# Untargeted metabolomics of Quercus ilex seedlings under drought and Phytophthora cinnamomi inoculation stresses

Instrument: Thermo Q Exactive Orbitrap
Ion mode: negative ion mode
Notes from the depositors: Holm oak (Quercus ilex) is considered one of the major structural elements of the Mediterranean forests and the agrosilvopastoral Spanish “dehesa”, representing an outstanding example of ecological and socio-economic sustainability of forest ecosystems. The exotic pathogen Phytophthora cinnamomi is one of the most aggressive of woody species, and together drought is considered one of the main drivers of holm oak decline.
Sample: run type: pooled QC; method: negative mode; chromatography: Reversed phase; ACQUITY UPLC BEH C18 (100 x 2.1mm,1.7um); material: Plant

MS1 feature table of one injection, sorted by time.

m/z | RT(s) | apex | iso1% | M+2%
99.9257 | 668 | 1.1e6 | - | -
483.2726 | 670 | 2.4e6 | 22 | -
78.9590 | 672 | 2.1e6 | - | -
391.2884 | 675 | 3.1e6 | 22 | -
112.9819 | 676 | 2.2e6 | - | -
555.2839 | 677 | 2.0e6 | 33 | -
459.3269 | 678 | 8.1e5 | - | -
91.0036 | 679 | 3.1e6 | - | -
571.2885 | 681 | 1.6e6 | 25 | -
581.2998 | 681 | 4.4e5 | - | -
407.1872 | 681 | 6.5e5 | 23 | -
337.2053 | 682 | 2.8e6 | 19 | -
478.2936 | 682 | 5.8e5 | 18 | -
318.9519 | 683 | 4.5e5 | - | -
589.9007 | 683 | 4.4e5 | - | -
78.9590 | 684 | 2.3e6 | - | -
483.2727 | 685 | 1.7e6 | 28 | -
505.3326 | 685 | 1.3e6 | - | -
573.3196 | 685 | 1.0e6 | - | -
591.2780 | 685 | 6.6e5 | - | -
724.8720 | 686 | 1.1e6 | - | -
656.8848 | 686 | 1.9e6 | 15 | -
367.2309 | 687 | 5.8e5 | 30 | -
520.9098 | 688 | 4.9e6 | 11 | -
317.9510 | 689 | 1.3e6 | - | -
112.9816 | 690 | 1.9e6 | - | -
144.9233 | 690 | 2.9e6 | - | -
459.3268 | 690 | 8.1e5 | - | -
505.3327 | 690 | 5.6e5 | - | -
792.8595 | 691 | 6.4e5 | - | -
453.9261 | 693 | 7.1e5 | - | -
498.9159 | 694 | 5.8e5 | - | -
449.3123 | 696 | 1.3e6 | 27 | -
430.9280 | 696 | 7.7e5 | 26 | -
577.2759 | 698 | 7.8e5 | 24 | -
588.8974 | 699 | 3.5e6 | - | -
381.2314 | 699 | 1.4e6 | 18 | -
112.8184 | 699 | 1.1e6 | - | -
113.1522 | 699 | 7.9e5 | - | -
115.9205 | 701 | 4.6e6 | - | -
